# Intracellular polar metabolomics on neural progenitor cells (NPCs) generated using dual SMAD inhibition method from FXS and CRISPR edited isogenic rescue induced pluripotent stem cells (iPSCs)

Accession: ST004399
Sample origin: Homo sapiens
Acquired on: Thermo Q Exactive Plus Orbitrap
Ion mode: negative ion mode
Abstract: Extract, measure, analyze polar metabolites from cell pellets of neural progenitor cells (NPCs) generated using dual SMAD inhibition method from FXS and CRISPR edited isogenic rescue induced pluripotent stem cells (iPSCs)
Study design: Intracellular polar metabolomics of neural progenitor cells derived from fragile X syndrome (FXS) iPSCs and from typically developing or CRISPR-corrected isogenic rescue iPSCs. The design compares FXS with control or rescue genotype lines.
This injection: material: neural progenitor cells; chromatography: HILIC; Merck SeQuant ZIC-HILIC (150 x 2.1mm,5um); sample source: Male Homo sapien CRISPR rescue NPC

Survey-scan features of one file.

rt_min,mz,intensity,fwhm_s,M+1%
0.08,98.035,1.5e5,4,-
0.23,94.040,1.3e5,9,-
0.23,93.044,8.6e4,12,-
0.23,144.019,7.9e4,26,-
0.23,167.045,7.3e4,6,-
0.32,108.032,9.7e4,26,-
0.32,115.029,9.6e4,22,-
0.32,172.051,9.4e4,26,-
0.32,132.038,9.1e4,16,-
0.32,215.093,8.7e4,22,-
0.32,158.054,8.5e4,19,-
0.32,121.059,7.7e4,14,-
0.32,106.036,7.3e4,6,-
0.35,117.045,1.0e5,33,-
0.35,84.019,8.1e4,7,-
0.35,197.082,7.2e4,22,-
0.37,127.003,7.1e4,55,-
0.42,134.972,7.4e4,43,-
0.42,133.991,7.2e4,23,-
0.47,160.070,7.7e4,14,-
0.47,187.098,7.3e4,9,-
0.52,135.038,8.8e4,27,-
0.52,174.041,8.8e4,38,-
0.52,121.059,7.4e4,9,-
0.52,181.050,7.4e4,12,-
0.54,76.003,3.2e5,10,-
0.54,137.046,1.1e5,17,-
0.54,156.066,7.6e4,10,-
0.54,204.052,7.5e4,6,-
0.64,197.092,7.4e4,12,-
0.68,218.104,9.7e4,13,-
0.68,195.067,7.3e4,10,-
0.68,207.088,7.2e4,6,-
0.71,80.964,7.6e5,20,-
0.71,201.089,9.7e4,7,-
0.71,178.072,7.6e4,36,-
0.71,121.059,7.0e4,7,-
0.71,197.082,7.0e4,10,-
0.71,144.019,6.9e4,6,-
0.73,137.046,1.1e5,9,-
0.73,123.030,9.3e4,9,-
0.76,158.054,6.9e4,7,-
0.78,117.927,3.0e5,62,-
0.78,187.081,7.9e4,9,-
0.78,139.014,7.1e4,7,-
0.83,132.038,7.0e4,14,-
0.85,165.018,7.3e4,25,-
0.90,149.071,8.7e4,50,-
0.90,164.034,7.0e4,56,-
0.92,115.014,1.1e5,17,-
0.92,137.046,9.4e4,17,-
0.92,125.071,9.3e4,9,-
0.92,165.041,9.2e4,20,-
0.92,149.054,8.2e4,20,-
0.92,168.040,8.2e4,10,-
0.92,157.013,7.9e4,14,-
0.95,76.003,2.7e5,9,-
0.95,97.003,1.2e5,17,-
0.95,106.036,8.2e4,7,-
0.97,73.016,9.5e4,9,-
0.97,76.987,7.9e4,7,-
0.97,95.984,6.8e4,19,-
1.05,210.931,7.1e4,17,-
1.07,154.050,8.2e4,12,-
1.09,106.048,8.7e4,6,-
1.09,94.040,8.1e4,6,-
1.09,167.045,7.0e4,19,-
1.09,84.019,6.9e4,6,-
1.12,149.993,7.0e4,13,-
1.17,171.077,8.1e4,35,-
1.21,158.046,3.6e5,32,-
1.21,76.003,3.2e5,7,-
1.21,188.057,2.9e5,40,-
1.21,211.073,2.0e5,29,-
1.21,188.093,1.7e5,22,-
1.21,151.061,1.7e5,23,-
1.21,140.045,1.6e5,14,-
1.21,182.046,1.6e5,45,-
1.21,226.073,1.5e5,38,-
1.21,100.998,1.4e5,22,-
1.21,172.070,1.4e5,16,-
1.21,205.073,1.4e5,53,-
1.21,117.045,1.3e5,23,-
1.21,189.089,1.1e5,9,-
1.21,115.029,1.1e5,20,-
1.21,155.045,9.6e4,20,-
1.21,95.060,9.3e4,32,-
1.21,219.088,8.8e4,27,-
1.21,154.061,8.7e4,27,-
1.21,216.052,8.1e4,45,-
1.21,168.041,8.0e4,7,-
1.21,112.003,7.8e4,6,-
1.21,188.038,7.0e4,6,-
1.21,76.987,6.9e4,9,-
1.24,149.046,6.7e5,22,-
1.24,116.024,4.6e5,14,-
1.24,135.066,4.5e5,13,-
1.24,96.055,4.2e5,23,-
1.24,184.062,4.1e5,30,-
1.24,185.082,3.8e5,30,-
1.24,161.082,3.7e5,22,-
1.24,97.039,3.5e5,23,-
1.24,162.078,3.4e5,22,-
1.24,152.045,3.4e5,22,-
1.24,150.030,3.3e5,40,-
1.24,120.019,3.2e5,7,-
1.24,94.003,3.1e5,17,-
1.24,156.056,3.0e5,14,-
1.24,191.057,2.9e5,16,-
1.24,146.054,2.6e5,22,-
1.24,239.105,2.5e5,6,-
1.24,196.062,2.5e5,30,-
1.24,158.035,2.3e5,10,-
1.24,191.093,2.3e5,35,-
1.24,199.073,2.2e5,7,-
1.24,176.082,2.1e5,13,-
1.24,97.003,2.1e5,7,-
1.24,147.030,2.0e5,23,-
1.24,177.041,2.0e5,14,-
1.24,243.100,1.9e5,30,-
1.24,115.014,1.9e5,7,-
1.24,104.024,1.8e5,23,-
1.24,98.035,1.7e5,23,-
1.24,229.084,1.7e5,10,-
1.24,180.077,1.6e5,9,-
1.24,172.051,1.5e5,7,-
1.24,203.057,1.5e5,32,-
1.24,187.073,1.5e5,14,-
1.24,79.029,1.4e5,14,-
1.24,218.068,1.4e5,33,-
1.24,201.089,1.4e5,32,-
1.24,123.066,1.4e5,4,-
1.24,232.084,1.4e5,12,-
1.24,137.046,1.4e5,7,-
1.24,218.104,1.3e5,7,-
1.24,94.040,1.3e5,22,-
1.24,119.043,1.3e5,14,-
1.24,100.003,1.3e5,40,-
1.24,84.019,1.3e5,7,-
1.24,108.032,1.3e5,23,-
1.24,158.054,1.2e5,9,-
1.24,190.061,1.2e5,40,-
1.24,135.038,1.2e5,22,-
1.24,178.072,1.1e5,42,-
1.24,192.077,1.1e5,9,-
1.24,215.093,1.1e5,26,-
1.24,146.046,1.1e5,13,-
1.24,181.051,1.1e5,39,-
1.24,164.057,1.0e5,4,-
1.24,220.084,1.0e5,4,-
1.24,149.071,1.0e5,17,-
1.24,227.068,1.0e5,6,-
1.24,123.030,9.7e4,29,-
1.24,215.068,9.1e4,13,-
1.24,93.044,9.1e4,43,-
1.24,214.109,8.7e4,9,-
1.24,215.057,8.6e4,26,-
1.24,160.070,8.6e4,13,-
1.24,207.088,8.6e4,12,-
1.24,175.025,8.6e4,39,-
1.24,204.052,7.9e4,33,-
1.24,208.062,7.9e4,6,-
1.24,114.935,7.6e4,100,-
1.24,180.041,7.5e4,16,-
1.24,169.061,7.5e4,9,-
1.24,195.067,7.0e4,9,-
1.24,270.111,6.9e4,6,-
1.24,164.065,6.9e4,13,-
1.29,139.974,1.2e5,13,-
1.29,136.990,9.3e4,32,-
1.29,73.016,7.7e4,12,-
1.29,133.991,7.0e4,46,-
1.36,157.013,7.5e4,32,-
1.41,210.931,1.0e5,22,-
1.41,196.902,7.6e4,10,-
1.43,115.002,6.4e5,78,-
1.45,213.089,5.0e5,30,-
1.45,89.013,3.2e5,7,-
1.45,155.035,2.4e5,7,-
1.45,169.051,2.3e5,7,-
1.45,142.040,2.2e5,7,-
1.45,230.104,1.9e5,6,-
1.45,255.100,1.7e5,13,7
1.45,241.084,1.7e5,8,-
1.45,170.046,1.3e5,42,-
1.45,197.083,1.3e5,20,-
1.45,137.071,1.1e5,85,-
1.45,189.041,1.1e5,7,-
1.45,215.093,1.1e5,12,-
1.45,144.019,1.0e5,45,-
1.45,158.054,1.0e5,9,-
1.45,154.061,9.8e4,10,-
1.45,174.041,9.5e4,14,-
1.45,121.059,9.2e4,19,-
1.45,149.054,8.3e4,20,-
1.45,231.100,8.0e4,7,-
1.45,122.054,7.6e4,19,-
1.45,151.070,7.2e4,13,-
1.45,186.041,7.2e4,12,-
1.45,150.055,7.0e4,25,-
